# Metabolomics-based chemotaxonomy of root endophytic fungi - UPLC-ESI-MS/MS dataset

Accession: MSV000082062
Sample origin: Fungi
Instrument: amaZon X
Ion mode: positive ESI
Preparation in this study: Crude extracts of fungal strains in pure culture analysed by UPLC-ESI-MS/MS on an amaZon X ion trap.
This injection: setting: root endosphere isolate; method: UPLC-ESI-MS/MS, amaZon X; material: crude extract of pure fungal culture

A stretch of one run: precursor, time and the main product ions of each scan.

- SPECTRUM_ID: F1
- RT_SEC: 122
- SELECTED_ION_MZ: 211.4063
#Ion m/z;int
108.084;499
113.147;320
119.022;1000
123.084;518
141.037;784
151.199;368
181.092;793
191.885;644
193.035;373
195.991;263

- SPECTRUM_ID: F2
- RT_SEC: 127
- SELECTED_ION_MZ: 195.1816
#Ion m/z;int
127.167;31
146.987;52
151.954;71
163.041;368
171.047;114
174.955;74
176.022;472
177.010;1000
177.950;26

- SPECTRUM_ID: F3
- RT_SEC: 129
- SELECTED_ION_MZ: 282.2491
#Ion m/z;int
109.130;208
149.188;162
163.167;144
191.238;157
226.029;178
237.025;163
247.210;1000
248.210;210
263.208;279
265.193;985

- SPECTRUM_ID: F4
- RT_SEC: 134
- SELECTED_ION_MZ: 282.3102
#Ion m/z;int
137.180;125
149.184;158
163.157;190
191.166;179
225.966;128
237.064;145
245.188;123
247.208;1000
263.200;252
265.192;702

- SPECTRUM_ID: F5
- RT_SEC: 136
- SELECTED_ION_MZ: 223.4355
#Ion m/z;int
145.053;102
147.101;260
161.141;115
163.135;244
173.007;110
178.128;269
179.036;97
180.986;130
203.131;1000
203.961;109

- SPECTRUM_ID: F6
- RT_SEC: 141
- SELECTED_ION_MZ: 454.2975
#Ion m/z;int
252.022;25
310.023;39
339.038;191
352.015;49
354.032;1000
355.028;177
356.035;30
371.983;30
410.034;94
436.092;39

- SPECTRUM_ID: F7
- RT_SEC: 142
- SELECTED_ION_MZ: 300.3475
#Ion m/z;int
171.943;129
187.947;167
215.969;427
216.959;1000
233.978;181
234.797;166
253.983;609
254.990;108
272.024;110
283.079;133

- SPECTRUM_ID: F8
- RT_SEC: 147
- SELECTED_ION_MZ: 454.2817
#Ion m/z;int
310.018;25
337.045;26
339.024;183
352.056;34
352.996;24
354.029;1000
355.018;171
355.990;32
410.024;74
436.060;33

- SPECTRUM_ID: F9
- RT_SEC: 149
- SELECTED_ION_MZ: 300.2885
#Ion m/z;int
215.945;401
216.964;1000
217.993;88
225.915;137
233.993;174
235.040;123
253.939;720
271.914;134
281.038;122
283.082;189

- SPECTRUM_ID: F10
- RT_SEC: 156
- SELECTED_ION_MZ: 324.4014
#Ion m/z;int
124.104;101
125.094;120
142.097;1000
142.984;69
183.001;36
288.123;31
294.022;25
306.173;56
307.173;32
318.077;22

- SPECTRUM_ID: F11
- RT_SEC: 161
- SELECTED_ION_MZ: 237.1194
#Ion m/z;int
118.062;1000
150.016;102
159.135;23
177.024;97
195.046;223
217.116;26
219.054;35

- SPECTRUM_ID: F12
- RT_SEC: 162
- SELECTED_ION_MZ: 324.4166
#Ion m/z;int
125.063;147
142.088;1000
143.044;134
183.158;48
243.158;45
260.034;53
294.788;58
302.062;45
306.122;78
307.120;67

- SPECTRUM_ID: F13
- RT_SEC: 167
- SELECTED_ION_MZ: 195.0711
#Ion m/z;int
120.083;205
137.110;638
149.183;798
150.073;54
163.991;248
165.010;1000
174.985;73
176.178;315
179.021;217
186.990;456

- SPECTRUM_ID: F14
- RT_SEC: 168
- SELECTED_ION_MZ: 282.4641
#Ion m/z;int
121.102;132
134.082;165
135.092;216
163.179;147
226.009;164
247.267;1000
248.259;143
263.202;155
265.222;887
266.280;180

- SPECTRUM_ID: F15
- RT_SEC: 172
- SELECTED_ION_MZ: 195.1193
#Ion m/z;int
103.116;464
117.066;372
119.074;195
121.135;33
135.177;171
146.928;332
149.959;233
165.143;208
166.114;533
175.009;1000

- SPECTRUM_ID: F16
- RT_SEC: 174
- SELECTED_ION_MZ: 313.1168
#Ion m/z;int
109.124;136
145.076;836
177.031;1000
188.076;793
189.084;121
197.138;132
237.081;153
257.031;122
293.169;130
295.017;315

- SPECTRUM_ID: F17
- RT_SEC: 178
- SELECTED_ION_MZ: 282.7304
#Ion m/z;int
133.092;142
135.042;147
139.158;142
149.096;297
191.084;181
226.047;257
247.216;1000
263.285;279
265.198;933
266.253;142

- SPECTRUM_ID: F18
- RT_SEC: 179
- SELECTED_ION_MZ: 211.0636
#Ion m/z;int
125.022;181
150.115;186
151.112;191
153.079;403
181.194;1000
183.084;244
190.985;202
193.016;307
193.958;289
208.164;449

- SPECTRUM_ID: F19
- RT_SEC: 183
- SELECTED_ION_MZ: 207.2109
#Ion m/z;int
106.085;291
136.021;348
148.897;283
149.128;751
161.147;338
177.082;375
187.007;1000
187.773;344
190.823;395
191.005;650

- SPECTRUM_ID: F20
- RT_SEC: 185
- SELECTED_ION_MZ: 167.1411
#Ion m/z;int
116.991;146
117.995;179
118.152;58
118.892;59
131.042;195
135.958;82
139.138;127
149.035;1000
149.833;56
150.071;91

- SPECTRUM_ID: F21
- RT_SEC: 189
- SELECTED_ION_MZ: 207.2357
#Ion m/z;int
117.053;87
136.015;83
149.103;146
149.897;255
177.804;60
186.776;89
186.975;328
187.958;45
188.960;71
190.867;1000

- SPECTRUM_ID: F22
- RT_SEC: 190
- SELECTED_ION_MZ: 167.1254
#Ion m/z;int
109.084;257
117.080;57
127.012;215
136.991;434
147.094;1000
149.077;793

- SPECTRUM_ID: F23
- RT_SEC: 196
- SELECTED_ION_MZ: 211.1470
#Ion m/z;int
132.972;628
140.991;430
150.959;482
165.095;395
179.082;184
184.022;113
190.934;137
191.182;1000
192.035;690
193.032;556

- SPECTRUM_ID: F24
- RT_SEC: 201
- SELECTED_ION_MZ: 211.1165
#Ion m/z;int
109.040;227
134.053;227
151.120;615
153.084;320
165.157;451
167.115;565
175.085;361
191.001;562
191.987;1000
193.133;666

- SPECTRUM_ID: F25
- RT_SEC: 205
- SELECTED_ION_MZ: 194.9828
#Ion m/z;int
117.089;416
133.146;1000
137.115;291
139.057;251
149.866;558
150.893;727
151.101;352
158.074;44
175.834;969

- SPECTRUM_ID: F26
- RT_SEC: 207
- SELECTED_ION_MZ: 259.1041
#Ion m/z;int
145.052;265
173.005;225
173.935;1000
181.115;201
185.959;179
231.038;402
235.826;278
238.994;346
241.209;471
241.855;602

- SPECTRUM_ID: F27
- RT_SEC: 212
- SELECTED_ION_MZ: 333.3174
#Ion m/z;int
151.033;1000
152.018;76
205.056;117
297.120;24
313.207;114
314.166;89
315.223;32
316.972;23

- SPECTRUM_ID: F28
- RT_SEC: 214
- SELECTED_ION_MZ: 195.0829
#Ion m/z;int
135.062;700
137.021;173
143.021;220
149.147;259
166.178;507
171.020;304
175.041;706
175.866;1000
176.062;573
176.864;153

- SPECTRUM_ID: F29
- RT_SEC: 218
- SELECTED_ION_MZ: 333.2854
#Ion m/z;int
151.028;845
205.032;160
267.250;167
292.082;151
304.143;144
313.272;1000
314.268;447
315.227;286
316.042;203
325.053;107

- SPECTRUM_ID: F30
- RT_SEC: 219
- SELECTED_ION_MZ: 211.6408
#Ion m/z;int
105.047;68
107.088;38
110.137;49
118.994;31
127.146;48
151.107;138
153.022;32
175.114;422
180.084;48
193.117;1000

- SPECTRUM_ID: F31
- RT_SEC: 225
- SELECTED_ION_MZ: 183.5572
#Ion m/z;int
109.138;330
121.022;88
127.074;1000
137.147;111
141.894;401
163.102;373
163.987;132
164.992;641
165.183;201
181.981;157

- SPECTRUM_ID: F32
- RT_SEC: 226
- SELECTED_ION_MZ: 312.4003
#Ion m/z;int
117.099;53
145.053;726
146.147;90
175.011;36
177.058;1000
178.058;73
188.037;598
189.099;34
283.100;57
295.111;39

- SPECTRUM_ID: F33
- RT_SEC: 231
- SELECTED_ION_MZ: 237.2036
#Ion m/z;int
107.966;46
118.053;1000
149.964;65
159.076;28
175.128;29
177.088;124
177.861;23
189.070;26
195.063;172
219.025;35

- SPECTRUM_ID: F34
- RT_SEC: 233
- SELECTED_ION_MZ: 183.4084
#Ion m/z;int
109.092;304
121.088;1000
137.022;776
139.007;466
142.013;702
149.115;302
160.053;487
163.091;262
163.897;380
167.109;417

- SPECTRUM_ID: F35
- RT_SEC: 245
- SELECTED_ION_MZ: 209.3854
#Ion m/z;int
105.004;21
133.035;20
144.909;42
149.058;63
151.053;42
189.055;78
190.995;1000
192.008;113

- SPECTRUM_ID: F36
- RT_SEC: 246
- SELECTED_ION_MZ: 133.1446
#Ion m/z;int
113.921;1000
114.131;95
115.080;410
131.198;92

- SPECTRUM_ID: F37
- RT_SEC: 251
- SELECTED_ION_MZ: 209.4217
#Ion m/z;int
125.144;69
127.075;34
133.132;26
151.086;86
153.080;127
179.138;47
189.785;30
190.118;34
190.999;1000
192.021;117

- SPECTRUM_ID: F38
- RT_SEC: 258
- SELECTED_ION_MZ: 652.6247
#Ion m/z;int
227.023;80
244.084;649
245.109;94
381.268;91
440.217;1000
441.262;207
566.648;70
588.897;73
591.722;85
633.878;88

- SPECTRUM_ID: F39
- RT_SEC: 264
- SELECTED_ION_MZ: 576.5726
#Ion m/z;int
183.167;216
211.115;446
223.130;163
251.123;763
326.187;946
327.192;152
439.298;91
461.234;1000
462.218;257
558.320;89

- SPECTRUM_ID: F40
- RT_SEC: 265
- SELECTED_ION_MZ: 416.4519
#Ion m/z;int
205.099;95
360.068;329
361.095;163
371.164;416
378.129;271
379.133;115
381.079;230
398.078;146
399.206;1000
400.193;142

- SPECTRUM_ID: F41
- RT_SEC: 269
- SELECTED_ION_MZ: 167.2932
#Ion m/z;int
101.069;219
107.120;1000
108.091;303
110.957;169
111.107;51
111.956;183
147.178;119
149.048;138
149.835;91

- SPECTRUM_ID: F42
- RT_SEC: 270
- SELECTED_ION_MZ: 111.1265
#Ion m/z;int
101.585;1000

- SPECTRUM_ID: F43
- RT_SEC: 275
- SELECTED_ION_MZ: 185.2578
#Ion m/z;int
101.097;37
107.148;37
111.130;221
121.139;1000
129.070;108
139.037;47
149.099;513
167.091;949
168.142;21

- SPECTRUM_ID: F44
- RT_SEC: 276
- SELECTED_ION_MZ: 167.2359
#Ion m/z;int
100.959;196
111.045;967
119.113;65
122.147;357
123.139;142
125.021;127
131.084;234
139.022;94
148.866;284
149.131;1000

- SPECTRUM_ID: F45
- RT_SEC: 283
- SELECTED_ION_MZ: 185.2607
#Ion m/z;int
107.144;52
111.057;209
121.109;898
125.084;43
129.009;80
139.033;41
141.989;48
149.075;397
166.211;25
167.072;1000

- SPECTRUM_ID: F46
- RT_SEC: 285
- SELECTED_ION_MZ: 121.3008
#Ion m/z;int
103.115;1000

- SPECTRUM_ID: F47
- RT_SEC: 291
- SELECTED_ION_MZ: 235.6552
#Ion m/z;int
101.013;164
149.104;173
159.005;154
175.119;497
175.925;174
177.076;574
188.836;255
190.053;235
191.041;1000
217.133;578

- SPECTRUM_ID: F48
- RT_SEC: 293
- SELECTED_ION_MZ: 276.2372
#Ion m/z;int
189.995;26
205.086;126
228.070;25
231.018;29
233.052;1000
234.046;44
239.184;109
257.111;102
258.024;33
258.185;27

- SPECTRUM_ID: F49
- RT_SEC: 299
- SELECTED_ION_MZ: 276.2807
#Ion m/z;int
165.058;1000
166.051;148
228.988;288
230.952;271
233.046;243
239.044;141
244.958;445
256.104;134
257.034;229
257.902;177

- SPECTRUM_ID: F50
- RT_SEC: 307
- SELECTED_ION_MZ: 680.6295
#Ion m/z;int
205.083;116
249.086;84
309.147;96
353.168;80
619.280;69
635.274;552
636.271;174
645.201;100
663.256;1000
664.173;90

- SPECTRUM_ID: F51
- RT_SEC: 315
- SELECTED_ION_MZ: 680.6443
#Ion m/z;int
441.201;290
531.157;285
552.836;331
633.049;344
634.073;382
635.264;816
644.020;301
662.065;558
663.180;1000
664.281;470

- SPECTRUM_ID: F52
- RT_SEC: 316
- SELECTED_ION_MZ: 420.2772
#Ion m/z;int
258.039;1000
259.039;224
300.042;247
314.082;39
324.032;93
336.047;64
354.031;138
384.091;100
385.118;35
402.076;102

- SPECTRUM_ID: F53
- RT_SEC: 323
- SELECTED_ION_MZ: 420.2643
#Ion m/z;int
258.068;1000
259.048;156
260.061;27
300.055;29
366.051;53
384.091;106
385.060;26
401.165;28
402.060;390
403.089;98

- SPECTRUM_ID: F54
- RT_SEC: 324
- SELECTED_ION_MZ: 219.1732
#Ion m/z;int
144.103;616
157.053;250
161.150;597
173.011;780
181.052;232
183.022;617
190.183;539
199.072;332
200.102;362
200.986;1000

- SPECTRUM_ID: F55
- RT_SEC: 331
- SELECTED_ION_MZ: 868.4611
#Ion m/z;int
378.315;308
379.368;74
414.314;252
415.364;68
722.403;1000
723.393;489
724.414;168
850.460;298
851.433;165
866.444;112

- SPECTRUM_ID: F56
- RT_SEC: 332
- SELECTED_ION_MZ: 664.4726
#Ion m/z;int
496.209;158
551.268;503
552.292;254
607.347;1000
608.376;294
609.215;122
619.352;90
644.995;212
646.093;144
647.110;108

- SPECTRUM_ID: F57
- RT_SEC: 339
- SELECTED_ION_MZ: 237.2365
#Ion m/z;int
108.013;59
118.040;1000
123.148;57
150.018;91
151.127;403
159.145;61
177.051;106
189.101;72
195.011;209
219.125;99

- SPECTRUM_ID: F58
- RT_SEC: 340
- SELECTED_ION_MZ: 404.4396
#Ion m/z;int
258.060;118
314.077;452
315.088;69
338.026;1000
339.095;202
350.080;391
351.111;127
368.054;176
386.089;563
387.081;135

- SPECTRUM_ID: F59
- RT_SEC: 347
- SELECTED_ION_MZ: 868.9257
#Ion m/z;int
380.352;69
398.349;627
399.341;189
560.316;40
706.454;1000
707.411;459
708.532;88
722.399;956
723.392;376
724.476;81

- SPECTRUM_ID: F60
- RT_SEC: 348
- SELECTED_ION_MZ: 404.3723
#Ion m/z;int
258.069;68
314.076;333
315.063;63
338.096;1000
339.078;212
350.093;199
351.083;58
368.083;154
386.091;378
387.097;83
